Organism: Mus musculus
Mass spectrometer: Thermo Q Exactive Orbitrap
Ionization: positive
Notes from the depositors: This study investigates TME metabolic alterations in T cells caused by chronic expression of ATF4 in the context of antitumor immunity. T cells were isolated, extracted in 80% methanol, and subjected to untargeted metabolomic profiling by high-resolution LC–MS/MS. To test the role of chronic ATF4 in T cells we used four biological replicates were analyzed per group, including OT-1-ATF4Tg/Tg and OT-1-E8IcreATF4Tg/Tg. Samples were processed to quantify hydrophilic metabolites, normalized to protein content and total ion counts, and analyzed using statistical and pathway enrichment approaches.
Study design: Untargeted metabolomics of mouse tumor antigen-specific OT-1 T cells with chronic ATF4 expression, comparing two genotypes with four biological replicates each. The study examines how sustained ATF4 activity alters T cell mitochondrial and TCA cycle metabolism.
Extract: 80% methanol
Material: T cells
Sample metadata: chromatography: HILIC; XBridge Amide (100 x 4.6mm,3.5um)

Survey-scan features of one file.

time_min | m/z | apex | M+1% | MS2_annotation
3.80 | 690.5055 | 6.3e5 | 39 |
3.80 | 692.5209 | 5.6e5 | 37 |
3.83 | 703.5734 | 7.3e6 | 43 |
3.83 | 331.2047 | 3.6e6 | 16 |
3.83 | 298.3466 | 1.6e6 | - |
3.83 | 230.2477 | 1.5e6 | 16 |
3.83 | 340.3934 | 9.9e5 | - |
3.83 | 272.2583 | 7.7e5 | - |
3.83 | 585.3744 | 6.7e5 | 32 |
3.86 | 132.1019 | 3.9e7 | - |
3.86 | 496.3398 | 7.3e6 | - |
3.86 | 244.1906 | 4.9e6 | - |
3.86 | 284.3310 | 4.9e6 | 21 |
3.86 | 524.3712 | 2.9e6 | 27 |
3.86 | 522.3555 | 1.9e6 | - |
3.86 | 432.2800 | 1.7e6 | - |
3.86 | 388.2538 | 1.6e6 | - |
3.86 | 476.3064 | 1.1e6 | - |
3.86 | 453.2095 | 9.2e5 | - |
3.86 | 497.2358 | 8.9e5 | 18 |
3.86 | 530.2879 | 8.5e5 | - |
3.86 | 409.1831 | 8.5e5 | - |
3.86 | 365.1567 | 7.2e5 | - |
3.86 | 482.3605 | 6.6e5 | - |
3.86 | 282.1464 | 5.5e5 | - |
3.86 | 266.1724 | 5.5e5 | - |
3.89 | 230.1749 | 5.9e5 | - |
3.91 | 83.0603 | 7.1e6 | - |
3.91 | 122.0811 | 9.0e5 | - |
3.94 | 132.1019 | 4.5e7 | 0 |
3.94 | 166.0862 | 5.3e6 | - | C9H11NO2 [M+H]+
4.05 | 173.1284 | 9.9e5 | - |
4.08 | 118.0862 | 1.1e7 | - | C5H12NO2+
4.08 | 146.1651 | 1.5e6 | - | spermidine, C7H19N3 [M+H]+
4.11 | 132.1018 | 4.8e7 | - |
4.11 | 86.0964 | 2.2e6 | - |
4.11 | 150.0582 | 1.5e6 | - | Methionine, C5H11NO2S [M+H]+
4.11 | 72.0808 | 1.0e6 | - |
4.11 | 64.0159 | 8.5e5 | - |
4.22 | 136.9400 | 9.3e5 | - |
4.25 | 123.0552 | 1.4e6 | 7 | C6H6N2O [M+H]+
4.25 | 95.0603 | 7.8e5 | - |
4.31 | 118.0862 | 1.1e7 | - | C5H12NO2+
4.31 | 83.0603 | 6.8e6 | - |
4.31 | 150.0581 | 1.5e6 | - | Methionine, C5H11NO2S [M+H]+
4.31 | 122.0811 | 1.1e6 | - |
4.36 | 86.0964 | 1.9e6 | - |
4.42 | 146.1650 | 1.3e6 | - | spermidine, C7H19N3 [M+H]+
4.45 | 132.1018 | 4.3e7 | - | C6H14NO2+
4.45 | 122.0811 | 1.1e6 | - |
4.51 | 136.9399 | 1.1e6 | - |
4.51 | 95.0603 | 8.6e5 | - |
4.56 | 81.0447 | 3.1e6 | - |
4.56 | 122.0811 | 1.1e6 | - |
4.59 | 72.0808 | 8.4e5 | - |
4.70 | 81.0447 | 3.4e6 | - |
4.73 | 95.0603 | 9.6e5 | - |
4.76 | 136.9399 | 1.1e6 | - |
4.85 | 136.9400 | 1.2e6 | - |
4.88 | 150.0582 | 1.3e6 | - |
4.88 | 122.0811 | 1.2e6 | - |
4.96 | 136.9400 | 1.3e6 | - |
4.99 | 393.1725 | 7.5e6 | 21 |
4.99 | 86.0963 | 1.7e6 | - |
4.99 | 150.0581 | 1.3e6 | - | Methionine, C5H11NO2S [M+H]+
4.99 | 122.0811 | 1.1e6 | - |
4.99 | 95.0603 | 9.8e5 | - |
5.11 | 150.0581 | 1.4e6 | - | Methionine, C5H11NO2S [M+H]+
5.13 | 72.0808 | 7.7e5 | - |
5.22 | 81.0447 | 3.4e6 | - |
5.25 | 146.1650 | 7.0e5 | - | spermidine, C7H19N3 [M+H]+
5.28 | 340.3930 | 5.3e6 | 24 |
5.28 | 150.0582 | 1.4e6 | - | Methionine, C5H11NO2S [M+H]+
5.30 | 312.3618 | 1.9e6 | 23 |
5.30 | 205.1544 | 1.4e6 | 10 |
5.33 | 284.3307 | 1.0e7 | 20 |
5.33 | 83.0603 | 7.2e6 | - |
5.33 | 95.0603 | 9.4e5 | - |
5.33 | 64.0159 | 7.8e5 | - |
5.39 | 256.2995 | 1.7e6 | 15 |
5.39 | 122.0811 | 1.1e6 | - |
5.39 | 116.0706 | 5.8e5 | - |
5.42 | 146.1650 | 1.2e6 | - | spermidine, C7H19N3 [M+H]+
5.42 | 270.3151 | 5.8e5 | 20 |
5.50 | 83.0603 | 6.7e6 | - |
5.53 | 136.9400 | 1.4e6 | - |
5.53 | 120.9661 | 7.9e5 | - |
5.53 | 208.1540 | 7.6e5 | - |
5.53 | 130.0863 | 5.3e5 | 7 |
5.73 | 122.0811 | 1.2e6 | - |
5.73 | 123.0552 | 6.4e5 | - | C6H6N2O [M+H]+
5.73 | 116.0706 | 6.1e5 | - |
5.76 | 150.0581 | 1.4e6 | - | Methionine, C5H11NO2S [M+H]+
5.76 | 72.0808 | 8.5e5 | - |
5.85 | 146.1650 | 3.0e6 | - | spermidine, C7H19N3 [M+H]+
5.85 | 125.0709 | 6.2e5 | - |
5.88 | 221.1693 | 7.0e5 | 24 |
5.90 | 120.9662 | 8.4e5 | 2 |
5.93 | 410.3368 | 1.4e6 | 22 |
5.96 | 81.0447 | 2.9e6 | - |
5.96 | 123.0552 | 5.8e5 | - | C6H6N2O [M+H]+
5.99 | 136.9400 | 1.3e6 | - |
5.99 | 122.0811 | 1.3e6 | - |
6.02 | 146.1650 | 3.6e6 | 7 | spermidine, C7H19N3 [M+H]+
6.02 | 86.0963 | 2.0e6 | - |
6.07 | 130.1591 | 1.5e6 | 7 |
6.07 | 79.9897 | 1.3e6 | - |
6.07 | 105.0423 | 6.8e5 | - |
6.07 | 230.1396 | 6.5e5 | 13 |
6.07 | 139.0500 | 5.7e5 | 6 |
6.10 | 122.0811 | 1.3e6 | - |
6.10 | 396.3211 | 6.7e5 | 23 |
6.25 | 150.0581 | 1.4e6 | - | Methionine, C5H11NO2S [M+H]+
6.25 | 90.0549 | 1.3e6 | - |
6.25 | 116.0706 | 5.9e5 | - |
6.27 | 124.0869 | 1.8e6 | 7 |
6.27 | 382.3419 | 7.5e5 | 24 |
6.30 | 393.2851 | 1.9e6 | 21 |
6.33 | 83.0603 | 5.4e6 | - |
6.33 | 86.0963 | 1.8e6 | - |
6.33 | 122.0811 | 1.1e6 | - |
6.42 | 72.0808 | 7.5e5 | - |
6.51 | 171.1490 | 4.6e6 | 8 |
6.53 | 150.0582 | 1.5e6 | - | Methionine, C5H11NO2S [M+H]+
6.53 | 114.0662 | 7.6e5 | 4 | C4H8N3O+
6.53 | 393.2853 | 6.4e5 | 21 |
6.62 | 202.1800 | 2.6e6 | 11 |
6.70 | 713.0650 | 3.9e6 | 8 |
6.70 | 711.0680 | 3.1e6 | 9 |
6.70 | 709.0710 | 1.7e6 | 8 |
6.73 | 717.0591 | 1.7e6 | 7 |
6.73 | 177.0434 | 6.8e5 | - |
6.73 | 179.0404 | 6.6e5 | - |
6.76 | 130.0499 | 9.4e5 | 6 |
6.76 | 229.1543 | 5.9e5 | 13 |
6.85 | 79.9896 | 6.3e5 | - |
6.90 | 81.0447 | 2.2e6 | - |
6.93 | 302.1956 | 2.4e6 | 14 |
6.93 | 122.0811 | 6.4e5 | - |
6.96 | 79.9897 | 1.3e6 | - |
6.96 | 146.1650 | 1.1e6 | - | spermidine, C7H19N3 [M+H]+
6.99 | 123.0552 | 5.9e5 | - | C6H6N2O [M+H]+
7.07 | 133.1052 | 2.6e6 | - |
7.07 | 393.2852 | 8.0e5 | 21 |
7.07 | 74.0964 | 5.6e5 | - |
7.13 | 79.9897 | 1.6e6 | - |
7.16 | 291.0835 | 5.3e5 | 8 |
7.19 | 122.0811 | 7.5e5 | - |
7.22 | 220.1176 | 9.7e5 | 9 | pantothenic acid, C9H17NO5 [M+H]+
7.27 | 150.1123 | 1.5e6 | 7 |
7.30 | 79.9896 | 2.0e6 | - |
7.30 | 136.9400 | 1.7e6 | - |
7.30 | 64.0159 | 9.0e5 | - |
7.30 | 181.0282 | 8.6e5 | - |
7.30 | 120.9661 | 8.6e5 | - |
7.30 | 105.0423 | 7.9e5 | - |
7.33 | 434.3117 | 7.3e5 | 25 |
7.33 | 165.0507 | 6.2e5 | 5 |
7.39 | 232.1540 | 1.5e6 | - |
7.47 | 166.0861 | 6.5e6 | - | C9H11NO2 [M+H]+
7.47 | 122.0811 | 8.7e5 | - |
7.47 | 72.0808 | 8.1e5 | - |
7.47 | 116.0706 | 6.6e5 | - |
7.56 | 86.0964 | 2.1e6 | - |
7.56 | 139.0500 | 1.3e6 | 6 |
7.59 | 136.9399 | 1.8e6 | - |
7.59 | 120.9661 | 8.1e5 | - |
7.70 | 86.0964 | 2.0e6 | - |
7.73 | 146.1650 | 1.4e7 | 8 | spermidine, C7H19N3 [M+H]+
7.73 | 158.1649 | 7.7e5 | 8 |
7.73 | 203.2227 | 7.4e5 | - |
7.73 | 198.2088 | 6.5e5 | 26 |
7.78 | 86.0963 | 2.4e6 | - |
7.78 | 277.0613 | 2.2e6 | 8 |
7.78 | 81.0447 | 2.0e6 | - |
7.78 | 72.0808 | 9.0e5 | - |
7.78 | 261.0875 | 7.6e5 | - |
7.81 | 239.1056 | 1.1e7 | 8 |
7.81 | 146.0810 | 7.6e5 | - |
7.90 | 86.0963 | 2.2e6 | - |
7.92 | 132.1018 | 5.1e7 | 7 | C6H14NO2+
7.92 | 158.1537 | 4.2e6 | 9 |
7.92 | 122.0811 | 1.1e6 | - |
7.92 | 177.1020 | 5.5e5 | - |
7.95 | 218.1383 | 1.5e6 | 9 |
7.95 | 90.0549 | 1.3e6 | - |
8.04 | 83.0603 | 4.7e6 | - |
8.04 | 199.1802 | 1.2e6 | 11 |
8.04 | 123.0552 | 6.2e5 | - | C6H6N2O [M+H]+
8.07 | 185.1646 | 1.4e7 | 10 |
8.07 | 302.2431 | 1.4e6 | 13 |
8.18 | 150.0581 | 2.2e6 | 6 | Methionine, C5H11NO2S [M+H]+
8.21 | 74.0964 | 3.0e6 | 4 |
8.21 | 81.0447 | 1.9e6 | - |
8.24 | 118.0861 | 2.9e7 | 0 |
8.24 | 176.1391 | 5.7e6 | 6 |
8.24 | 162.0758 | 4.5e6 | 6 |
8.24 | 119.0895 | 1.3e6 | 3 |
8.24 | 156.0419 | 1.2e6 | 4 |
8.24 | 64.0159 | 9.4e5 | - |
8.24 | 393.2850 | 7.3e5 | 24 |
8.24 | 140.0680 | 7.2e5 | 5 |
8.24 | 434.3115 | 6.4e5 | 24 |
8.32 | 134.1173 | 9.2e5 | 6 |
8.35 | 79.9896 | 1.5e6 | - |
8.35 | 105.0423 | 8.2e5 | - |
8.41 | 173.1646 | 3.2e6 | 8 |
8.44 | 81.0447 | 2.0e6 | - |
8.52 | 185.1646 | 1.0e6 | 11 |
8.55 | 239.1056 | 3.9e6 | 8 |
8.55 | 74.0964 | 6.0e5 | - |
8.61 | 146.1650 | 1.3e7 | - | spermidine, C7H19N3 [M+H]+
8.61 | 64.0159 | 1.0e6 | - |
8.61 | 72.0808 | 9.6e5 | - |
8.64 | 204.1228 | 5.4e6 | 8 | C9H18NO4+
8.66 | 83.0603 | 4.8e6 | - |
8.66 | 86.0963 | 2.1e6 | - |
8.69 | 126.0219 | 5.4e7 | 0 |
8.69 | 143.0484 | 5.2e6 | 2 |
8.69 | 167.0483 | 3.6e6 | 4 |
8.69 | 251.0362 | 3.3e6 | 4 |
8.69 | 163.9776 | 2.3e6 | - |
8.69 | 148.0036 | 1.9e6 | - |
8.69 | 127.0251 | 1.1e6 | - |
8.72 | 241.0849 | 1.2e6 | 8 |
8.78 | 79.9896 | 1.3e6 | - |
8.78 | 122.0811 | 1.2e6 | - |
8.83 | 116.0660 | 5.3e5 | - |
8.86 | 116.0705 | 6.9e7 | 0 | C5H10NO2+
8.86 | 117.0738 | 4.3e6 | 2 |
8.86 | 70.0652 | 1.8e6 | 4 |
8.86 | 231.1335 | 6.8e5 | 9 |
8.89 | 176.0082 | 6.6e5 | 6 |
8.98 | 146.0810 | 8.0e5 | - |
8.98 | 120.9661 | 7.7e5 | - |
8.98 | 229.1543 | 6.1e5 | 11 |
9.00 | 123.0552 | 6.8e5 | - | C6H6N2O [M+H]+
9.03 | 79.9896 | 1.6e6 | - |
9.03 | 200.1754 | 9.9e5 | 9 |
9.06 | 106.0862 | 4.2e6 | - |
9.09 | 83.0603 | 4.1e6 | - |
9.09 | 120.9661 | 8.0e5 | - |
9.12 | 79.9896 | 1.5e6 | - |
9.18 | 106.0862 | 1.1e7 | 0 |
9.18 | 104.1069 | 3.1e6 | - | C5H14NO+
9.23 | 211.1649 | 1.3e6 | 8 |
9.26 | 136.9399 | 1.1e6 | 2 |
9.26 | 120.9661 | 9.2e5 | - |
9.32 | 86.0963 | 2.1e6 | - |
9.32 | 81.0447 | 1.8e6 | - |
9.32 | 105.0423 | 9.4e5 | 5 |
9.32 | 95.0603 | 5.5e5 | - |
9.46 | 104.1069 | 2.2e7 | - |
9.49 | 90.0549 | 1.9e6 | - |
9.54 | 105.1103 | 1.3e6 | 4 |
9.66 | 110.0270 | 4.1e6 | 2 |
9.66 | 146.0810 | 7.8e5 | - |
9.74 | 198.2087 | 7.1e5 | 20 |
9.80 | 132.0661 | 2.0e7 | 5 |
9.83 | 132.0768 | 2.3e7 | 0 |
9.83 | 90.0549 | 1.1e7 | 3 |
9.83 | 86.0963 | 2.1e6 | - |
9.83 | 122.0811 | 1.6e6 | - |
9.83 | 133.0798 | 9.9e5 | - |
9.83 | 123.0552 | 7.1e5 | - | C6H6N2O [M+H]+
9.85 | 194.9664 | 6.8e5 | - |
9.85 | 74.0964 | 5.8e5 | - |
9.94 | 64.0159 | 7.8e5 | - |
9.94 | 90.0913 | 6.7e5 | 3 |
9.97 | 162.1122 | 1.1e7 | 7 | C7H16NO3+
9.97 | 104.1070 | 5.6e6 | - |
10.02 | 120.0655 | 2.4e6 | 5 |
10.02 | 151.1439 | 1.2e6 | 6 |
10.08 | 148.0602 | 2.5e7 | 14 | glutamic acid, C5H9NO4 [M+H]+
10.11 | 83.0603 | 4.9e6 | - |
10.11 | 133.1053 | 2.7e6 | - |
10.11 | 129.0658 | 1.3e6 | - |
10.13 | 308.0905 | 2.5e7 | 11 |
10.13 | 146.0923 | 6.0e6 | 5 |
10.13 | 76.0756 | 3.6e6 | 3 |
10.13 | 86.0963 | 2.2e6 | - |
10.13 | 346.0461 | 2.1e6 | 11 |
10.13 | 64.0159 | 8.2e5 | - |
10.13 | 615.1730 | 7.6e5 | 22 |
10.16 | 148.0602 | 6.0e7 | 6 | glutamic acid, C5H9NO4 [M+H]+
10.16 | 130.0499 | 3.9e6 | 6 |
10.16 | 330.0722 | 1.5e6 | 10 |
10.16 | 123.0552 | 7.2e5 | - | C6H6N2O [M+H]+
10.16 | 217.1292 | 6.2e5 | 9 |
10.16 | 213.1230 | 5.7e5 | 11 |
10.19 | 129.0658 | 1.4e6 | 6 |
10.19 | 104.0705 | 1.1e6 | - |
10.22 | 90.0549 | 7.7e6 | - |
10.24 | 72.0808 | 9.4e5 | - |
10.30 | 76.0393 | 2.2e6 | 3 |
10.33 | 122.0811 | 1.5e6 | - |
10.36 | 86.0963 | 2.1e6 | - |
10.38 | 148.0602 | 4.8e7 | 6 | glutamic acid, C5H9NO4 [M+H]+
10.38 | 258.1098 | 1.2e7 | 8 |
10.38 | 104.0705 | 3.5e6 | 4 | C4H10NO2+
10.47 | 131.1179 | 1.3e6 | - |
10.47 | 123.0552 | 7.0e5 | - | C6H6N2O [M+H]+
10.49 | 560.0777 | 5.7e5 | 20 |
10.55 | 147.0763 | 5.2e6 | 5 | Glutamine, C5H10N2O3 [M+H]+
10.55 | 79.9896 | 1.1e6 | - |
10.58 | 146.1650 | 6.9e6 | - | C7H19N3 [M+H]+
10.58 | 83.0603 | 4.6e6 | - |
10.58 | 280.0915 | 5.8e5 | 9 |
10.61 | 150.0581 | 1.5e6 | - | Methionine, C5H11NO2S [M+H]+
10.61 | 296.0654 | 9.8e5 | 8 |
10.64 | 146.0811 | 9.3e5 | - |
10.66 | 134.0445 | 2.5e6 | 4 | C4H7NO4 [M+H]+
10.66 | 106.0862 | 5.2e5 | 4 |
10.72 | 106.0498 | 2.1e6 | 4 |
10.75 | 625.1135 | 7.0e5 | 22 |
10.75 | 608.0877 | 6.1e5 | 19 |
10.78 | 146.1174 | 2.8e6 | 7 | C7H16NO2+
10.78 | 146.0810 | 8.9e5 | - |
10.78 | 123.0552 | 7.5e5 | - | C6H6N2O [M+H]+
10.80 | 133.0606 | 1.4e7 | 4 |
10.80 | 86.0963 | 2.0e6 | - |
10.80 | 122.0811 | 1.3e6 | - |
10.83 | 146.1649 | 7.1e6 | - | spermidine, C7H19N3 [M+H]+
10.83 | 150.0581 | 1.4e6 | - | Methionine, C5H11NO2S [M+H]+
10.86 | 90.0549 | 2.1e6 | - |
10.89 | 216.0628 | 1.6e6 | 4 |
11.00 | 81.0447 | 1.5e6 | - |
11.06 | 86.0963 | 2.1e6 | - |
11.06 | 90.0549 | 1.9e6 | - |
11.06 | 150.0581 | 1.5e6 | - | Methionine, C5H11NO2S [M+H]+
11.09 | 74.0964 | 6.0e5 | - |
11.12 | 125.0709 | 7.4e5 | - |
11.15 | 122.0811 | 1.4e6 | - |
11.15 | 146.0810 | 1.0e6 | - |
11.15 | 105.0423 | 7.2e5 | - |
11.17 | 79.9896 | 1.5e6 | - |
11.20 | 146.1650 | 9.4e6 | - | spermidine, C7H19N3 [M+H]+
11.23 | 136.9399 | 1.4e6 | - |
11.23 | 158.1650 | 7.5e5 | 9 |
11.26 | 79.9897 | 4.6e6 | - |
11.26 | 133.1052 | 2.6e6 | - |
11.29 | 664.1149 | 1.5e6 | 23 |
11.29 | 150.0582 | 1.3e6 | - | Methionine, C5H11NO2S [M+H]+
11.29 | 584.0878 | 9.3e5 | 20 |
11.29 | 116.0706 | 8.9e5 | - |
11.29 | 138.9381 | 8.6e5 | - |
11.29 | 147.1683 | 8.1e5 | 3 |
11.32 | 83.0603 | 4.0e6 | - |
11.34 | 112.8956 | 5.7e5 | - |
11.37 | 94.9295 | 3.4e6 | - |
11.46 | 96.9277 | 7.3e5 | - |
11.46 | 212.0428 | 5.4e5 | - |
11.48 | 123.0552 | 9.7e5 | - | C6H6N2O [M+H]+
11.51 | 166.9506 | 2.6e6 | 4 |
11.54 | 136.9400 | 6.7e7 | 2 |
11.54 | 234.9168 | 2.6e7 | 4 |
11.54 | 79.9896 | 1.6e7 | 2 |
11.54 | 176.8751 | 1.0e7 | 1 |
11.54 | 332.8935 | 8.8e6 | 6 |
11.54 | 94.9295 | 5.3e6 | - |
11.54 | 430.8704 | 1.6e6 | 8 |
11.54 | 112.8956 | 1.3e6 | - |
11.54 | 290.8831 | 1.2e6 | 4 |
11.54 | 334.8731 | 8.0e5 | 5 |
11.54 | 208.0134 | 7.7e5 | 7 |
11.54 | 372.8284 | 5.8e5 | 6 |
11.54 | 196.9610 | 5.5e5 | - |
11.54 | 528.8476 | 5.2e5 | 10 |
11.57 | 122.0811 | 1.2e6 | - |
11.59 | 138.9193 | 1.0e6 | - |
11.62 | 79.9896 | 1.4e7 | - |
11.65 | 64.0159 | 1.7e6 | - |
11.65 | 116.0705 | 9.7e5 | - |
11.65 | 274.9093 | 5.2e5 | - |
11.68 | 218.9429 | 1.1e7 | 4 |
11.68 | 160.9012 | 4.0e6 | - |
11.68 | 316.9195 | 3.0e6 | 7 |
11.68 | 123.0552 | 9.0e5 | - | C6H6N2O [M+H]+
11.68 | 398.9225 | 8.2e5 | - |
11.68 | 162.8992 | 5.5e5 | - |
11.71 | 300.9457 | 4.3e6 | 6 |
11.71 | 78.9556 | 1.6e6 | - |
11.71 | 258.9355 | 7.2e5 | - |
11.71 | 122.9454 | 6.6e5 | - |
11.73 | 64.0159 | 1.6e7 | - |
11.73 | 120.9662 | 1.5e7 | 2 |
11.73 | 105.0422 | 9.7e6 | - |
11.73 | 144.9273 | 4.7e6 | - |
11.73 | 382.9486 | 1.7e6 | 9 |
11.73 | 90.0549 | 1.4e6 | - |
11.73 | 150.9766 | 8.9e5 | - |
11.73 | 161.9926 | 6.0e5 | - |
11.76 | 64.0159 | 2.4e7 | - |
11.76 | 202.9691 | 2.2e7 | 4 |
11.76 | 242.9615 | 2.0e6 | 4 |
11.76 | 308.9330 | 1.9e6 | - |
11.76 | 464.9519 | 9.3e5 | 10 |
11.76 | 286.9512 | 5.5e5 | - |
11.76 | 546.9551 | 5.2e5 | - |
11.79 | 104.9922 | 5.9e7 | - |
